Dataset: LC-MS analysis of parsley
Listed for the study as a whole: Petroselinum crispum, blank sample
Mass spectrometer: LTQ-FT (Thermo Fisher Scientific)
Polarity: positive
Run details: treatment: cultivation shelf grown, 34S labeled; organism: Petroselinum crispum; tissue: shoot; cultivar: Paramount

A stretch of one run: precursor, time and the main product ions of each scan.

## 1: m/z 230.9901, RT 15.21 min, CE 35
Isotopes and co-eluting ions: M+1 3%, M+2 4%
216.1028, 527; 214.2449, 530; 213.1233, 999;
212.0979, 247; 185.1734, 448; 167.1405, 499;
143.1085, 499; 141.9190, 719

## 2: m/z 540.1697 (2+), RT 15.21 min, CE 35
450.2162, 523; 449.5661, 763; 347.1747, 999;
337.2955, 524

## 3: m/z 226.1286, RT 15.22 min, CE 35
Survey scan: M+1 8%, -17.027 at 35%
208.7906, 999; 180.0283, 30; 162.8881, 91

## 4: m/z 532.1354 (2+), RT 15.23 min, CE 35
663.5512, 222; 647.7343, 664; 450.3997, 235;
442.9418, 156; 396.7817, 156; 371.4091, 130;
362.3028, 999; 348.1810, 278; 191.0284, 169

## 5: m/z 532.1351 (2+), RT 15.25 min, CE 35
513.5990, 567; 385.1645, 710; 339.1818, 999;
282.2387, 782; 230.0953, 926

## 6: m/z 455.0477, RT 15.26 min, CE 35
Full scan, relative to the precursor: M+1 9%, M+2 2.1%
437.0428, 999; 419.1657, 114; 393.1368, 71;
351.1312, 34; 349.1304, 162; 319.0125, 29;
307.0641, 25

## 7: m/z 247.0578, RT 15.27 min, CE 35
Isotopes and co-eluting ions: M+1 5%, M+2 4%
232.1518, 315; 229.1467, 999; 219.0439, 136;
217.1285, 105; 205.2042, 54; 201.7915, 50;
201.0139, 483; 187.1974, 128; 172.8954, 178;
153.0397, 39; 148.8945, 136; 144.0342, 51;
121.0329, 58; 98.9174, 94

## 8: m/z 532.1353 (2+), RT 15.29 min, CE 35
399.8575, 999; 304.2346, 718

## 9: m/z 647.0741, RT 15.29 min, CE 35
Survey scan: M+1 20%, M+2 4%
455.0845, 461; 453.9345, 33; 438.9728, 999;
437.1078, 35; 421.0185, 46

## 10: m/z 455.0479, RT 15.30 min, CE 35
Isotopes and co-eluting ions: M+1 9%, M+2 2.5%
437.0603, 999; 419.1499, 116; 409.1391, 23;
393.1266, 69; 391.0802, 22; 351.1497, 27;
349.0539, 149; 319.0843, 34; 307.0495, 23

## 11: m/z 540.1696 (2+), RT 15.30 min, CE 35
450.2340, 999; 441.9997, 819

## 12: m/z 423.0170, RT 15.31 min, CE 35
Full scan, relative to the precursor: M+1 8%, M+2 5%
405.2089, 999; 387.1555, 239; 360.7490, 37;
317.1630, 165; 215.1075, 928; 214.0973, 107

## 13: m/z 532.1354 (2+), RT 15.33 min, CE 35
426.3723, 937; 416.3545, 999

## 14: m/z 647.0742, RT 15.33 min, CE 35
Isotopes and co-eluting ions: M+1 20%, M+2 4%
455.1508, 501; 454.3047, 72; 439.1071, 999;
438.3878, 96; 420.9591, 67

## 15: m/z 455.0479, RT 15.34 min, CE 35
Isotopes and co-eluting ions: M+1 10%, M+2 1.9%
437.0348, 999; 419.0963, 125; 393.1363, 75;
367.0103, 21; 351.1155, 42; 349.0753, 148;
319.0828, 22; 307.0292, 30

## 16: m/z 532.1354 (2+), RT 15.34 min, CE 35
514.0033, 999; 472.8475, 583; 471.1970, 958;
394.4208, 499

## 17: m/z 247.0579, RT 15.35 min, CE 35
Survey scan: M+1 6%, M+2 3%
232.0988, 245; 229.0105, 999; 228.0526, 223;
216.9447, 35; 211.1155, 25; 204.9659, 32;
203.9223, 25; 203.0273, 35; 201.8827, 32;
201.0241, 320; 200.0984, 35; 187.0916, 33;
173.1873, 107; 172.0364, 47; 171.1288, 25;
168.1171, 55; 156.9491, 71; 112.9167, 27;
98.9198, 32; 85.9919, 27; 85.0674, 27

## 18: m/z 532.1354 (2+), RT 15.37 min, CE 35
461.1877, 396; 416.3290, 698; 325.0007, 999

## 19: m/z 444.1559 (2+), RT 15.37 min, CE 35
425.7829, 385; 408.4432, 220; 400.1991, 202;
340.1758, 999; 285.4353, 146

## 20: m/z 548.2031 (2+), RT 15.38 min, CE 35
530.0534, 427; 457.6856, 214; 449.9674, 552;
362.4379, 999; 356.3943, 405; 281.1716, 256

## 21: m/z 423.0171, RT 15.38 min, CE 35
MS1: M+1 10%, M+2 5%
405.0421, 967; 387.2524, 190; 361.2129, 69;
317.1141, 155; 215.1802, 999; 214.0625, 99

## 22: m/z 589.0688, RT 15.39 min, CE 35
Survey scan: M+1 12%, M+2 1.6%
571.0818, 56; 544.2302, 33; 427.0085, 999;
409.0233, 591; 397.0128, 229; 390.9622, 125;
373.0503, 32; 367.0740, 228; 336.9288, 75;
319.0112, 34; 306.9932, 172; 303.0565, 21;
277.0610, 104

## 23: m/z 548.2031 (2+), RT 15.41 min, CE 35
530.0298, 309; 529.2509, 165; 485.9257, 549;
450.1480, 237; 429.7837, 380; 428.2308, 261;
362.2299, 999; 353.6615, 357; 298.2561, 285;
296.4147, 309

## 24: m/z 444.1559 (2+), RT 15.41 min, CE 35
424.9837, 381; 416.2145, 303; 413.1763, 692;
412.4910, 426; 408.0088, 739; 398.2180, 341;
382.4036, 999; 340.7519, 381; 339.4420, 804;
338.0772, 953; 299.1210, 727; 264.4051, 535;
236.2018, 844; 208.0215, 731

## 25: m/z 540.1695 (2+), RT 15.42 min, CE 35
526.7777, 441; 523.5062, 461; 465.8510, 385;
450.1301, 462; 442.9274, 999

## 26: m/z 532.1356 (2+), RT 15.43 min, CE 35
515.4571, 999; 514.2158, 343; 424.1013, 784;
403.3132, 520; 373.1386, 783; 369.2931, 388;
306.2087, 431; 282.5633, 386

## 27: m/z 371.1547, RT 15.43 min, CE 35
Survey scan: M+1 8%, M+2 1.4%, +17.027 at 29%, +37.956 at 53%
355.0519, 220; 353.1966, 999; 337.2862, 262;
329.1806, 285; 324.2345, 218; 297.7093, 284;
280.9994, 877; 269.1214, 240; 267.2387, 195;
239.1081, 308; 221.2063, 195; 132.9301, 484

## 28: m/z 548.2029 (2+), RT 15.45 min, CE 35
502.6326, 502; 485.8633, 250; 449.6262, 999;
397.6608, 214; 362.1685, 445; 340.1503, 423;
301.2842, 196

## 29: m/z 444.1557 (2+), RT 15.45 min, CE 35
426.0911, 999; 404.6640, 186; 339.5465, 416;
326.3454, 228; 319.1148, 270; 296.0819, 227;
276.2386, 841

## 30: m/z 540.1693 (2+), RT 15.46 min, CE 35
512.5534, 999
